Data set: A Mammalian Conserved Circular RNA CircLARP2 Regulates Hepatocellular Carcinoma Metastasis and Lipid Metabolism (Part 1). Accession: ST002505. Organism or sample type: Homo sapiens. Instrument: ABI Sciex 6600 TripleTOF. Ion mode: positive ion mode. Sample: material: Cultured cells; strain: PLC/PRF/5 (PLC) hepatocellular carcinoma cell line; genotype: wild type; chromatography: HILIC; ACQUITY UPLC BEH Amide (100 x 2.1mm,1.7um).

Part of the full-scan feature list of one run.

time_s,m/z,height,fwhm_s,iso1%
569,704.5556,1.4e7,9,56
571,1549.1012,1.2e7,3,67
571,820.5827,1.1e7,11,54
571,1524.0906,7.6e6,5,-
571,1480.0714,6.4e6,6,136
572,1455.0543,4.4e6,5,-
572,1617.1634,2.8e6,5,-
572,745.5548,2.3e6,13,-
573,714.5413,1.5e7,6,37
573,754.5728,6.7e6,4,43
573,581.4915,6.6e6,7,-
573,664.4897,4.5e6,6,-
573,359.2571,3.4e6,6,-
573,830.5656,3.3e6,7,-
573,523.4713,3.2e6,5,-
573,364.2596,2.5e6,3,-
574,789.5449,9.4e6,16,-
574,631.5546,2.0e6,6,-
575,1592.1588,6.0e6,7,-
575,1598.1472,5.2e6,6,79
575,1452.0989,4.6e6,6,82
575,1552.1441,4.5e6,7,-
575,718.5919,2.9e6,9,-
576,1580.1445,1.1e7,5,99
576,339.2886,2.8e6,6,-
576,518.4921,1.9e7,6,38
576,812.5497,8.2e6,6,50
576,536.5027,5.5e6,6,-
576,737.5875,4.8e6,8,-
576,731.5763,4.0e6,18,-
576,607.5070,2.3e6,4,-
576,840.5662,2.2e6,11,-
576,617.5394,2.2e6,6,-
577,780.5881,8.1e6,11,54
577,1593.1623,4.9e6,12,-
577,1512.1176,3.4e6,5,-
578,1478.1147,1.3e7,6,97
578,1495.1502,6.6e6,4,88
578,1437.1335,5.0e6,6,111
578,1606.1548,4.9e6,7,99
578,262.2522,3.6e6,5,-
579,780.5494,2.1e7,17,36
579,762.5786,1.3e7,15,-
579,265.2712,3.0e6,5,-
579,1537.1351,2.7e6,4,-
579,1507.0938,2.4e6,7,-
579,1539.1099,1.8e6,7,-
579,731.5409,1.7e6,8,-
579,615.5332,2.0e7,6,42
579,838.5583,1.6e7,8,48
579,502.4971,6.1e6,7,44
579,727.5699,4.8e6,8,-
579,858.5984,3.4e6,14,-
580,740.5572,1.9e7,6,45
580,736.5843,1.1e7,9,-
580,864.6377,5.5e6,5,55
580,538.5180,4.8e6,5,33
580,796.5208,2.1e6,7,-
581,264.2680,1.4e7,7,-
581,282.2783,2.9e6,16,-
581,1536.1288,1.9e6,8,-
582,1448.0677,8.4e6,5,80
582,1489.1656,4.3e6,5,-
582,1600.1654,1.2e7,5,76
582,1380.0058,7.8e6,4,77
582,1571.1689,3.2e6,6,-
582,522.5212,2.5e6,4,-
583,698.5104,1.9e6,10,-
584,280.2627,2.4e6,11,-
585,1568.1602,1.8e7,7,99
585,762.5995,1.2e7,5,34
585,702.5414,9.1e6,8,24
585,880.5898,6.4e6,5,-
585,710.5095,6.0e6,6,48
585,863.5624,5.9e6,5,-
585,779.5768,4.6e6,6,-
585,641.5490,4.2e6,3,-
585,1507.1226,2.6e6,4,-
585,756.5499,1.8e6,14,-
585,1430.0196,8.4e6,5,93
586,1576.1646,2.0e7,8,84
586,1448.1019,1.8e7,5,81
586,1524.1038,1.2e7,8,89
586,1456.0311,1.2e7,6,93
586,1498.0800,9.7e6,5,79
586,1480.0323,8.7e6,4,105
586,1380.0799,6.1e6,5,-
586,1423.0889,5.3e6,6,-
586,1532.0929,4.4e6,3,-
586,712.5227,4.1e6,7,-
586,1407.0244,3.2e6,6,-
586,1472.0641,2.5e6,5,-
586,251.1999,2.0e6,13,-
587,1551.1531,1.6e7,7,45
587,1482.1327,8.7e6,6,92
587,730.5713,8.1e6,18,-
587,814.5694,4.3e6,8,79
587,313.2727,3.3e6,9,-
587,1382.0831,2.6e6,3,-
588,730.5370,2.8e6,22,45
